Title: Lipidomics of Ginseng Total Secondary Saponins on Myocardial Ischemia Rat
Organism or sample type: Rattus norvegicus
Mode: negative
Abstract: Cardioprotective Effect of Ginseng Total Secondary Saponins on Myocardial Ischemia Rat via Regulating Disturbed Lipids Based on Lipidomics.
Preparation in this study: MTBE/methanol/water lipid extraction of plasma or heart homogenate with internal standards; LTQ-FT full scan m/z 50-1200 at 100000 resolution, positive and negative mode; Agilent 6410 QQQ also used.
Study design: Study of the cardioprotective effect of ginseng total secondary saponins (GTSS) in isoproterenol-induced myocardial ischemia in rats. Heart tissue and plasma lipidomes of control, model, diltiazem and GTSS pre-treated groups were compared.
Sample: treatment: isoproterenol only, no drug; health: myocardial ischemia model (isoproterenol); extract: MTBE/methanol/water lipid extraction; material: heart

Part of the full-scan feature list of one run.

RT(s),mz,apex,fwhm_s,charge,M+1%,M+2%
922,714.507,1.3e3,21,-,-,-
924,850.559,1.9e3,21,-,-,-
924,870.546,1.6e3,16,-,-,-
928,725.507,1.6e3,13,-,-,-
929,723.478,3.9e3,7,-,-,-
929,600.390,2.3e3,24,-,-,-
930,830.560,1.2e3,15,-,-,-
931,832.608,2.9e3,56,-,-,-
932,791.489,3.7e3,16,-,-,-
932,855.581,2.1e3,16,-,-,-
932,875.597,1.7e3,17,-,-,-
933,724.483,2.4e3,25,-,-,-
933,764.523,1.6e3,24,-,-,-
933,836.565,1.1e3,11,-,-,-
934,677.497,2.5e3,14,-,-,-
934,923.582,2.1e3,21,-,-,-
934,741.536,8.7e2,10,-,-,-
937,899.581,1.8e3,7,-,-,-
940,805.409,5.1e3,21,1,63,-
940,723.980,3.2e3,25,-,-,-
940,966.661,2.5e3,17,1,91,-
941,736.479,3.0e3,15,-,-,-
941,762.514,2.3e3,16,-,-,-
942,939.641,5.5e3,20,-,-,-
942,918.493,3.2e3,11,-,-,-
942,792.493,1.4e3,8,-,-,-
942,966.566,1.1e3,7,-,-,-
944,878.592,1.6e3,22,-,-,-
947,923.506,1.6e3,7,-,-,-
947,872.565,1.2e3,11,-,-,-
951,858.527,2.0e3,25,-,-,-
951,886.470,1.7e3,22,-,-,-
952,927.767,3.3e3,4,-,-,-
954,834.527,4.2e3,21,1,53,-
954,894.548,1.7e3,23,-,-,-
955,885.467,2.6e3,22,-,-,-
955,902.515,1.5e3,11,-,-,-
958,836.534,7.6e2,9,-,-,-
964,738.508,1.8e3,5,-,-,-
964,792.494,1.4e3,7,-,-,-
965,740.524,1.1e3,27,-,-,-
971,836.563,1.5e3,17,-,-,-
972,828.554,8.3e3,22,-,-,-
974,805.409,6.0e3,19,-,-,-
975,418.293,1.1e3,9,-,-,-
976,736.480,2.5e3,13,-,-,-
976,677.497,2.3e3,26,-,-,-
977,939.642,4.4e3,15,1,49,-
977,791.489,3.4e3,21,-,-,-
977,918.494,3.1e3,9,-,-,-
977,806.413,2.9e3,5,-,-,-
977,600.390,2.3e3,12,-,-,-
978,829.558,5.0e3,17,-,-,-
978,966.661,2.8e3,9,-,-,-
978,725.508,2.2e3,30,-,-,-
979,904.574,2.7e3,37,-,-,-
986,832.609,1.9e3,13,-,-,-
988,898.580,2.9e3,20,-,-,-
989,1185.739,1.9e3,7,-,-,-
990,778.561,1.8e3,27,-,-,-
991,855.596,3.5e3,21,-,-,-
991,899.583,1.9e3,26,-,-,-
994,858.527,2.0e3,9,-,-,-
995,835.531,1.7e3,11,-,-,-
1000,762.514,1.6e3,5,-,-,-
1002,725.509,2.1e3,19,-,-,-
1004,790.581,1.4e3,13,-,-,-
1005,600.390,2.5e3,12,-,-,-
1005,980.869,2.2e3,3,-,-,-
1005,828.573,2.0e3,42,-,-,-
1005,830.560,1.3e3,14,-,-,-
1007,791.490,3.7e3,27,-,-,-
1007,723.476,1.4e3,17,-,-,-
1008,829.558,4.3e3,27,-,-,-
1008,940.646,2.9e3,16,-,-,-
1010,966.662,2.9e3,4,-,-,-
1012,849.564,2.0e3,12,-,-,-
1012,875.600,1.8e3,4,-,-,-
1012,742.498,1.8e3,25,-,-,-
1012,855.581,1.7e3,15,-,-,-
1013,736.480,2.8e3,13,-,-,-
1013,413.279,1.6e3,20,-,-,-
1013,836.567,1.4e3,9,-,-,-
1014,806.413,2.6e3,13,-,-,-
1015,715.470,1.2e4,28,1,37,-
1015,762.514,1.6e3,9,-,-,-
1016,854.579,6.9e3,23,-,-,-
1016,918.495,3.0e3,17,-,-,-
1016,792.494,1.4e3,19,-,-,-
1016,837.478,1.0e3,10,-,-,-
1017,805.410,6.0e3,21,-,-,-
1017,939.643,4.2e3,27,-,-,-
1019,805.579,1.6e3,13,-,-,-
1023,956.865,1.7e3,8,-,-,-
1026,885.468,2.0e3,35,-,-,-
1033,418.293,1.1e3,16,-,-,-
1033,792.493,1.1e3,9,-,-,-
1035,743.542,1.5e3,10,-,-,-
1037,864.488,1.7e3,30,-,-,-
1037,723.477,1.1e3,14,-,-,-
